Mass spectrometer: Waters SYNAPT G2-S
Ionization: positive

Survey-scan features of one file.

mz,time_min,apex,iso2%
297.0451,9.06,6.4e2,-
468.3895,9.06,6.4e2,-
266.1583,9.06,5.1e2,-
281.1809,9.06,4.9e2,-
693.1717,9.06,4.7e2,-
614.1773,9.06,4.0e2,-
504.1032,9.06,3.9e2,-
228.1033,9.12,6.1e2,-
305.1840,9.12,4.6e2,-
167.0342,9.12,4.3e2,-
306.3050,9.18,5.2e2,-
487.5044,9.18,4.6e2,-
157.0423,9.18,4.5e2,-
135.0441,9.18,4.4e2,-
788.6108,9.18,3.9e2,-
198.1849,9.18,3.6e2,-
430.3893,9.18,3.4e2,-
210.1851,9.26,7.1e2,-
208.1318,9.26,7.0e2,-
764.2104,9.26,6.4e2,-
459.4740,9.26,6.4e2,-
152.0705,9.26,6.1e2,-
228.1585,9.26,5.5e2,-
221.1382,9.26,5.2e2,-
209.0109,9.26,5.2e2,-
153.0911,9.26,5.1e2,-
353.1994,9.26,4.8e2,-
255.1046,9.26,4.0e2,-
376.0982,9.26,4.0e2,-
123.0802,9.26,3.9e2,-
200.1278,9.32,7.2e2,-
831.6762,9.32,7.1e2,-
430.0875,9.32,6.1e2,-
192.1016,9.32,5.2e2,-
129.1019,9.32,4.9e2,-
250.1791,9.32,4.9e2,-
174.0903,9.32,4.8e2,-
441.2948,9.32,4.7e2,-
191.1060,9.32,4.1e2,-
414.2684,9.32,3.2e2,-
835.5873,9.32,2.9e2,-
297.1804,9.40,6.3e2,-
181.1332,9.40,6.2e2,-
331.2096,9.40,5.3e2,-
282.2049,9.40,5.3e2,-
261.1964,9.40,3.8e2,-
237.1592,9.45,7.2e2,-
299.0194,9.45,6.1e2,-
267.9985,9.45,4.5e2,-
367.0626,9.45,4.0e2,-
803.6468,9.45,3.6e2,-
153.1387,9.45,3.4e2,-
182.1174,9.53,7.0e2,-
324.1991,9.53,6.1e2,-
236.1637,9.53,5.6e2,-
110.0965,9.53,5.4e2,-
520.3301,9.53,4.8e2,-
190.1217,9.53,4.1e2,-
843.6780,9.53,3.9e2,-
263.1773,9.53,3.6e2,-
153.1025,9.53,3.2e2,-
693.1777,9.59,5.3e2,-
248.1594,9.59,4.9e2,-
303.1150,9.59,3.3e2,-
259.2816,9.59,3.0e2,-
280.1759,9.65,6.4e2,-
309.1762,9.65,6.2e2,-
170.1289,9.65,6.2e2,-
285.3342,9.65,5.8e2,-
348.1551,9.65,5.4e2,-
275.1023,9.65,4.9e2,-
231.2499,9.65,4.6e2,-
305.1563,9.65,4.3e2,-
268.9773,9.73,7.1e2,-
222.1328,9.73,6.1e2,-
400.9826,9.73,5.8e2,-
176.1065,9.73,5.8e2,-
335.1256,9.73,5.1e2,-
556.4421,9.73,4.9e2,-
109.1011,9.73,4.6e2,-
313.1833,9.73,3.9e2,-
309.1877,9.79,6.9e2,-
223.0626,9.79,5.3e2,-
281.1861,9.79,4.2e2,-
256.2616,9.79,4.2e2,-
302.1024,9.79,3.3e2,-
284.0237,9.79,3.1e2,-
111.0917,9.87,6.9e2,-
118.0651,9.87,6.1e2,-
343.0135,9.87,5.9e2,-
248.1630,9.87,5.3e2,-
427.3863,9.87,4.9e2,-
104.0704,9.87,4.9e2,-
186.0736,9.87,4.6e2,-
162.0084,9.87,3.7e2,-
136.0614,9.87,3.5e2,-
251.1770,9.93,4.6e2,-
149.0965,9.93,4.1e2,-
358.0690,9.93,3.1e2,-
280.1880,10.01,5.8e2,-
